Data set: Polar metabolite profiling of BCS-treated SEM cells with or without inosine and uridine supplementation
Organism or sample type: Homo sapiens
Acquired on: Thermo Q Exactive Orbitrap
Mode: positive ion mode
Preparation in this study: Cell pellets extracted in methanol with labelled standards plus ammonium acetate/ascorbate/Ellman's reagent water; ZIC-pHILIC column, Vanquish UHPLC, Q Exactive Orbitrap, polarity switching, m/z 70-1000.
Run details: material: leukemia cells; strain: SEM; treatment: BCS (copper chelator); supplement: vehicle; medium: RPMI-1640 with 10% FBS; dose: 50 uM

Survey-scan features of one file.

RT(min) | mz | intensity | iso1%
0.29 | 253.104 | 3.0e6 | 19
0.31 | 269.099 | 1.6e7 | 18
0.51 | 274.274 | 8.8e5 | -
1.83 | 802.551 | 9.0e5 | -
1.83 | 846.576 | 8.9e5 | 92
1.85 | 87.399 | 1.7e6 | -
1.87 | 573.708 | 2.5e6 | 92
1.87 | 588.383 | 2.3e6 | -
1.87 | 603.059 | 1.9e6 | 87
1.87 | 544.692 | 1.8e6 | 56
1.87 | 778.008 | 1.8e6 | -
1.87 | 854.570 | 1.7e6 | 52
1.87 | 788.540 | 1.6e6 | 56
1.87 | 755.995 | 1.6e6 | -
1.87 | 674.286 | 1.4e6 | 42
1.87 | 767.539 | 1.3e6 | -
1.87 | 876.587 | 1.2e6 | 70
1.87 | 824.565 | 1.1e6 | 59
1.87 | 589.052 | 1.1e6 | -
1.87 | 833.064 | 1.0e6 | -
1.87 | 868.590 | 1.0e6 | 72
1.87 | 836.545 | 9.6e5 | -
1.87 | 647.084 | 9.6e5 | -
1.87 | 761.514 | 9.3e5 | 52
1.87 | 583.051 | 9.1e5 | 69
1.87 | 720.969 | 9.0e5 | -
1.88 | 834.601 | 4.6e6 | 61
1.88 | 768.588 | 3.0e6 | -
1.88 | 730.537 | 2.9e6 | -
1.88 | 559.032 | 2.7e6 | 70
1.88 | 627.534 | 2.4e6 | 47
1.88 | 795.607 | 1.8e6 | -
1.88 | 631.914 | 1.5e6 | 96
1.88 | 727.462 | 1.4e6 | 86
1.88 | 793.501 | 9.5e5 | 94
1.88 | 747.498 | 9.0e5 | 72
1.90 | 758.567 | 1.6e7 | -
1.90 | 784.583 | 8.4e6 | -
1.90 | 719.465 | 7.7e6 | 68
1.90 | 763.490 | 7.4e6 | 82
1.90 | 807.517 | 5.6e6 | 79
1.90 | 149.023 | 5.2e6 | -
1.90 | 829.530 | 4.3e6 | 76
1.90 | 706.537 | 4.3e6 | -
1.90 | 836.613 | 3.7e6 | -
1.90 | 904.588 | 3.2e6 | -
1.90 | 780.550 | 1.8e6 | 58
1.90 | 609.400 | 1.7e6 | 62
1.90 | 800.021 | 1.6e6 | 49
1.90 | 895.570 | 1.6e6 | 87
1.90 | 705.449 | 1.6e6 | 74
1.90 | 735.460 | 1.5e6 | 85
1.90 | 852.546 | 1.5e6 | -
1.90 | 711.969 | 1.5e6 | -
1.90 | 559.701 | 1.4e6 | -
1.90 | 821.533 | 1.4e6 | 88
1.90 | 669.421 | 1.4e6 | 63
1.90 | 773.586 | 1.4e6 | -
1.90 | 529.682 | 1.4e6 | 96
1.90 | 875.576 | 1.2e6 | -
1.90 | 645.428 | 1.2e6 | -
1.90 | 771.488 | 1.2e6 | 93
1.90 | 906.600 | 1.0e6 | -
1.90 | 855.574 | 9.6e5 | -
1.90 | 661.423 | 9.4e5 | 78
1.92 | 391.284 | 1.2e7 | 24
1.92 | 785.504 | 6.5e6 | 86
1.92 | 697.452 | 6.5e6 | 67
1.92 | 806.569 | 5.0e6 | 49
1.92 | 675.438 | 4.8e6 | 86
1.92 | 832.586 | 4.6e6 | 52
1.92 | 653.426 | 3.6e6 | 68
1.92 | 544.358 | 2.4e6 | -
1.92 | 755.493 | 2.3e6 | 33
1.92 | 588.717 | 2.1e6 | -
1.92 | 756.551 | 2.0e6 | -
1.92 | 512.343 | 1.8e6 | 64
1.92 | 490.330 | 1.8e6 | 65
1.92 | 733.482 | 1.8e6 | 84
1.92 | 691.433 | 1.7e6 | 64
1.92 | 757.472 | 1.5e6 | 73
1.92 | 749.474 | 1.5e6 | 69
1.92 | 713.948 | 1.5e6 | -
1.92 | 632.743 | 1.3e6 | -
1.92 | 689.454 | 1.3e6 | 109
1.92 | 647.412 | 1.2e6 | 77
1.92 | 962.622 | 1.2e6 | -
1.92 | 856.583 | 1.1e6 | -
1.92 | 683.436 | 1.0e6 | 94
1.92 | 882.604 | 9.7e5 | 65
1.92 | 658.473 | 9.6e5 | -
1.92 | 896.573 | 9.4e5 | -
1.92 | 342.191 | 9.3e5 | -
1.92 | 578.382 | 8.9e5 | -
1.94 | 741.478 | 7.6e6 | 83
1.94 | 851.542 | 2.9e6 | 84
1.94 | 766.572 | 1.5e6 | -
1.94 | 779.485 | 1.2e6 | 79
1.94 | 917.583 | 1.2e6 | 90
1.94 | 556.369 | 1.1e6 | -
1.94 | 843.545 | 1.0e6 | 88
1.94 | 654.431 | 9.4e5 | -
1.96 | 808.584 | 1.5e7 | 53
1.96 | 733.556 | 9.4e6 | -
1.96 | 785.586 | 4.0e6 | -
1.96 | 830.540 | 2.9e6 | -
1.96 | 772.583 | 2.7e6 | -
1.96 | 631.413 | 2.5e6 | -
1.96 | 873.556 | 2.5e6 | 76
1.96 | 720.468 | 2.2e6 | -
1.96 | 777.506 | 2.0e6 | 45
1.96 | 534.356 | 1.4e6 | -
1.96 | 887.565 | 1.4e6 | 70
1.96 | 731.541 | 1.3e6 | -
1.96 | 770.602 | 1.1e6 | 56
1.96 | 809.022 | 9.7e5 | -
1.96 | 865.557 | 9.4e5 | -
1.96 | 745.593 | 9.3e5 | -
1.96 | 587.387 | 8.8e5 | 83
1.98 | 782.568 | 1.1e7 | 55
1.98 | 790.558 | 5.5e6 | 47
1.98 | 742.486 | 2.8e6 | -
1.98 | 701.556 | 2.1e6 | -
1.98 | 468.317 | 2.0e6 | 55
1.98 | 707.540 | 1.9e6 | 26
1.98 | 799.520 | 1.8e6 | -
1.98 | 446.304 | 1.2e6 | 42
1.98 | 746.526 | 1.2e6 | -
1.98 | 667.442 | 1.2e6 | -
1.98 | 625.395 | 9.5e5 | -
1.98 | 650.438 | 9.2e5 | -
1.98 | 757.554 | 9.2e5 | -
1.98 | 798.631 | 9.2e5 | -
2.00 | 442.037 | 1.1e8 | -
2.00 | 746.568 | 5.7e6 | 50
2.00 | 446.992 | 5.0e6 | 21
2.00 | 406.999 | 5.0e6 | -
2.00 | 718.573 | 2.9e6 | -
2.00 | 870.993 | 1.9e6 | -
2.00 | 711.468 | 1.7e6 | -
2.00 | 905.592 | 1.6e6 | -
2.00 | 312.326 | 1.6e6 | -
2.00 | 704.524 | 1.3e6 | 44
2.00 | 702.499 | 1.3e6 | -
2.00 | 801.498 | 1.1e6 | -
2.00 | 794.565 | 9.7e5 | -
2.00 | 734.486 | 9.4e5 | -
2.02 | 760.583 | 5.7e7 | 47
2.02 | 786.599 | 3.8e7 | 48
2.02 | 810.599 | 1.7e7 | 51
2.02 | 474.009 | 1.1e7 | 20
2.02 | 759.571 | 7.8e6 | -
2.02 | 768.551 | 6.1e6 | 47
2.02 | 376.259 | 5.8e6 | 28
2.02 | 796.619 | 3.6e6 | -
2.02 | 794.604 | 3.5e6 | -
2.02 | 84.508 | 2.9e6 | -
2.02 | 814.630 | 2.6e6 | 51
2.02 | 184.073 | 2.5e6 | -
2.02 | 766.535 | 2.4e6 | -
2.02 | 434.312 | 2.3e6 | -
2.02 | 837.617 | 1.9e6 | 85
2.02 | 804.487 | 1.9e6 | 57
2.02 | 87.399 | 1.9e6 | -
2.02 | 713.446 | 1.8e6 | 31
2.02 | 769.592 | 1.5e6 | -
2.02 | 750.540 | 1.5e6 | -
2.02 | 720.587 | 1.2e6 | 51
2.02 | 792.591 | 1.1e6 | 57
2.02 | 787.008 | 1.1e6 | -
2.02 | 800.613 | 9.9e5 | -
2.02 | 400.253 | 9.1e5 | -
2.04 | 788.614 | 2.7e7 | 47
2.04 | 732.553 | 2.0e7 | -
2.04 | 703.573 | 1.7e7 | 39
2.04 | 734.567 | 5.7e6 | 38
2.04 | 746.605 | 4.7e6 | 48
2.04 | 752.556 | 3.4e6 | 54
2.04 | 744.553 | 3.2e6 | 47
2.04 | 774.598 | 2.7e6 | 45
2.04 | 441.126 | 1.9e6 | -
2.04 | 744.589 | 1.9e6 | -
2.04 | 475.088 | 1.7e6 | -
2.04 | 772.619 | 1.6e6 | 58
2.04 | 378.968 | 1.6e6 | -
2.04 | 530.288 | 1.5e6 | -
2.04 | 774.635 | 1.4e6 | 46
2.04 | 509.312 | 1.3e6 | 56
2.04 | 84.620 | 1.3e6 | -
2.04 | 675.541 | 1.1e6 | -
2.04 | 716.557 | 1.0e6 | -
2.04 | 487.801 | 9.7e5 | -
2.04 | 81.394 | 9.4e5 | -
2.04 | 586.362 | 9.1e5 | -
2.04 | 831.036 | 8.9e5 | 127
2.06 | 443.040 | 2.0e7 | -
2.06 | 393.285 | 1.2e7 | -
2.06 | 470.068 | 1.2e7 | 19
2.06 | 444.031 | 8.4e6 | 19
2.06 | 716.434 | 7.7e6 | -
2.06 | 425.010 | 4.0e6 | 18
2.06 | 782.472 | 3.3e6 | 67
2.06 | 527.661 | 2.9e6 | 73
2.06 | 724.526 | 2.2e6 | -
2.06 | 866.036 | 2.1e6 | 33
2.06 | 862.625 | 1.6e6 | 44
2.06 | 761.463 | 1.5e6 | -
2.06 | 718.537 | 1.4e6 | 52
2.06 | 719.576 | 1.3e6 | -
2.06 | 912.536 | 1.3e6 | 58
2.06 | 87.623 | 1.2e6 | -
2.06 | 796.582 | 1.0e6 | 58
2.06 | 871.997 | 8.9e5 | -
2.06 | 408.003 | 8.8e5 | -
2.08 | 465.286 | 3.2e6 | -
2.08 | 512.986 | 3.0e6 | 71
2.08 | 336.326 | 2.0e6 | -
2.08 | 483.635 | 1.9e6 | -
2.08 | 804.988 | 1.9e6 | -
2.08 | 797.623 | 1.7e6 | -
2.08 | 848.511 | 1.0e6 | 78
2.09 | 760.460 | 4.8e6 | 75
2.09 | 498.645 | 2.0e6 | 63
2.09 | 557.346 | 1.4e6 | 68
2.09 | 813.682 | 1.3e6 | -
2.09 | 379.248 | 1.2e6 | -
2.09 | 329.005 | 1.2e6 | -
2.09 | 572.021 | 1.1e6 | -
2.09 | 525.375 | 9.6e5 | -
2.09 | 423.275 | 9.1e5 | -
2.11 | 650.395 | 1.2e7 | 63
2.11 | 672.408 | 1.2e7 | 65
2.11 | 694.420 | 9.7e6 | 74
2.11 | 736.432 | 8.9e6 | 36
2.11 | 780.457 | 6.1e6 | 38
2.11 | 399.248 | 5.7e6 | -
2.11 | 716.935 | 5.5e6 | 50
2.11 | 443.272 | 4.3e6 | 37
2.11 | 824.484 | 3.9e6 | 45
2.11 | 740.464 | 2.0e6 | -
2.11 | 826.498 | 1.7e6 | -
2.11 | 377.734 | 1.5e6 | -
2.11 | 784.489 | 1.4e6 | -
2.13 | 628.382 | 1.1e7 | 62
2.13 | 606.370 | 9.6e6 | 55
2.13 | 738.447 | 6.5e6 | 66
2.13 | 652.411 | 4.6e6 | -
2.13 | 176.071 | 3.5e6 | -
2.13 | 696.436 | 3.0e6 | -
2.13 | 868.509 | 2.6e6 | 47
2.13 | 542.337 | 2.1e6 | 85
2.13 | 585.359 | 1.7e6 | -
2.13 | 465.787 | 1.4e6 | -
2.13 | 368.719 | 1.3e6 | -
2.13 | 468.959 | 1.2e6 | -
2.13 | 272.222 | 9.7e5 | -
2.13 | 384.295 | 9.4e5 | -
2.13 | 743.497 | 8.9e5 | -
2.15 | 335.106 | 9.2e6 | 18
2.15 | 160.043 | 7.1e6 | -
2.15 | 540.330 | 4.2e6 | 25
2.15 | 355.220 | 2.1e6 | 47
2.15 | 401.262 | 1.2e6 | -
2.17 | 226.180 | 3.6e7 | 13
2.17 | 244.190 | 2.1e7 | 13
2.17 | 648.379 | 1.4e7 | 31
2.17 | 692.405 | 1.2e7 | 34
2.17 | 562.343 | 6.6e6 | 20
2.17 | 421.259 | 4.7e6 | 44
2.17 | 524.371 | 3.3e6 | -
2.17 | 394.289 | 2.9e6 | -
2.17 | 518.318 | 2.6e6 | 64
2.17 | 496.339 | 2.5e6 | 31
2.17 | 399.748 | 2.2e6 | -
2.17 | 208.170 | 1.5e6 | -
2.17 | 180.175 | 1.5e6 | -
2.17 | 522.356 | 1.4e6 | -
2.17 | 827.001 | 1.4e6 | -
2.17 | 357.235 | 1.3e6 | -
2.17 | 346.706 | 9.9e5 | -
2.19 | 608.385 | 6.1e6 | 29
2.19 | 498.310 | 2.4e6 | -
2.19 | 352.320 | 2.1e6 | 30
2.19 | 309.227 | 1.4e6 | -
2.19 | 571.687 | 1.3e6 | -
2.19 | 163.075 | 1.2e6 | -
2.19 | 483.969 | 1.2e6 | 50
2.21 | 604.354 | 1.3e7 | 31
2.21 | 212.165 | 8.1e6 | 13
2.21 | 584.356 | 7.2e6 | 61
2.21 | 564.359 | 6.4e6 | 25
2.21 | 377.233 | 4.2e6 | -
2.21 | 607.373 | 2.3e6 | -
2.21 | 540.832 | 2.0e6 | -
2.21 | 487.299 | 1.9e6 | -
2.21 | 557.011 | 1.8e6 | -
2.21 | 327.008 | 1.2e6 | -
2.21 | 651.899 | 1.1e6 | -
2.23 | 560.327 | 1.2e7 | 29
2.23 | 520.333 | 6.8e6 | 27
2.23 | 476.306 | 5.7e6 | 22
2.23 | 230.175 | 3.9e6 | -
2.23 | 562.845 | 3.3e6 | -
2.23 | 496.304 | 1.8e6 | 52
2.27 | 516.302 | 8.4e6 | 23
2.27 | 241.170 | 6.8e6 | 28
2.27 | 149.060 | 2.8e6 | -
2.27 | 251.185 | 1.7e6 | -
2.29 | 228.196 | 1.4e7 | 14
2.29 | 432.280 | 4.8e6 | 21
2.29 | 472.275 | 4.8e6 | 26
2.29 | 198.149 | 4.7e6 | 14
2.29 | 388.254 | 3.8e6 | 18
2.29 | 343.295 | 2.5e6 | 24
2.29 | 198.185 | 1.8e6 | -
2.29 | 216.196 | 1.6e6 | -
2.29 | 216.159 | 1.5e6 | -
2.29 | 240.162 | 1.2e6 | -
2.29 | 211.169 | 1.1e6 | -
2.29 | 193.159 | 1.0e6 | -
2.29 | 513.654 | 9.8e5 | -
2.31 | 344.227 | 2.6e6 | -
2.31 | 428.248 | 2.1e6 | 29
2.32 | 214.180 | 1.6e6 | -
2.32 | 295.211 | 9.1e5 | -
2.34 | 300.201 | 1.9e6 | -
2.36 | 462.966 | 1.2e6 | -
2.38 | 239.066 | 2.0e6 | -
2.38 | 283.175 | 1.2e6 | -
2.38 | 287.232 | 9.2e5 | -
2.40 | 184.133 | 1.1e6 | -
2.44 | 256.175 | 1.5e6 | -
2.46 | 521.084 | 1.0e7 | 31
2.46 | 239.149 | 7.3e6 | 10
2.53 | 195.123 | 8.3e6 | 9
2.53 | 358.367 | 9.2e5 | -
2.57 | 142.123 | 1.2e6 | -
2.59 | 114.091 | 2.5e6 | -
2.63 | 167.082 | 1.6e6 | -
2.63 | 188.128 | 1.1e6 | -
2.65 | 170.118 | 3.2e6 | -
2.71 | 168.123 | 1.0e6 | -
2.73 | 151.096 | 5.0e6 | 7
2.78 | 355.063 | 1.3e6 | 26
2.78 | 280.136 | 9.2e5 | -
2.80 | 246.170 | 1.6e6 | 15
2.92 | 477.950 | 3.8e6 | -
2.94 | 873.920 | 1.2e6 | 47
2.94 | 878.876 | 1.0e6 | 37
2.98 | 123.055 | 3.6e6 | 7
2.98 | 466.907 | 2.3e6 | 18
3.00 | 450.933 | 1.0e7 | 17
3.03 | 232.154 | 7.3e6 | 14
3.07 | 445.977 | 1.5e8 | 18
3.07 | 410.940 | 2.1e6 | -
3.09 | 289.091 | 1.3e7 | 13
3.09 | 127.039 | 1.1e7 | 6
3.11 | 257.076 | 5.8e6 | 12
3.11 | 353.116 | 4.4e6 | 17
3.13 | 165.048 | 1.4e6 | -
3.13 | 449.968 | 9.3e5 | -
3.15 | 185.092 | 6.0e6 | -
3.15 | 648.461 | 3.8e6 | 26
3.19 | 221.121 | 1.2e6 | -
3.23 | 647.458 | 8.7e6 | -
3.23 | 445.952 | 9.0e5 | -
3.24 | 220.118 | 1.1e7 | -
3.32 | 170.081 | 3.9e6 | 10
3.36 | 130.159 | 2.7e6 | -
3.59 | 180.087 | 6.8e6 | 7
3.59 | 176.113 | 4.4e6 | -
3.61 | 120.081 | 2.1e6 | -
3.69 | 176.113 | 1.1e7 | -
3.70 | 124.087 | 1.8e6 | -
3.74 | 114.066 | 1.2e6 | -
3.78 | 136.062 | 5.4e6 | 6
3.80 | 167.090 | 1.4e6 | -
3.84 | 175.110 | 1.9e6 | -
3.86 | 176.113 | 2.0e7 | -
3.86 | 120.081 | 6.7e6 | 8
3.86 | 117.085 | 3.3e6 | -
3.88 | 166.086 | 1.3e7 | -
3.88 | 114.066 | 3.6e6 | 4
3.88 | 172.106 | 1.5e6 | -
3.88 | 128.101 | 1.1e6 | -
3.88 | 126.101 | 9.7e5 | -
3.90 | 129.105 | 1.2e7 | -
3.95 | 289.055 | 4.5e6 | -
4.01 | 132.102 | 1.6e6 | -
4.05 | 89.997 | 9.7e5 | -
4.09 | 86.096 | 1.5e6 | -
4.14 | 86.096 | 2.6e6 | -
4.18 | 120.081 | 3.5e6 | -
4.24 | 139.119 | 8.9e6 | -
4.28 | 204.123 | 3.3e6 | -
4.36 | 148.060 | 1.2e6 | -
4.43 | 92.110 | 2.5e6 | -
4.43 | 120.066 | 1.4e6 | 7
4.43 | 222.097 | 1.1e6 | -
4.45 | 809.977 | 2.5e7 | 36
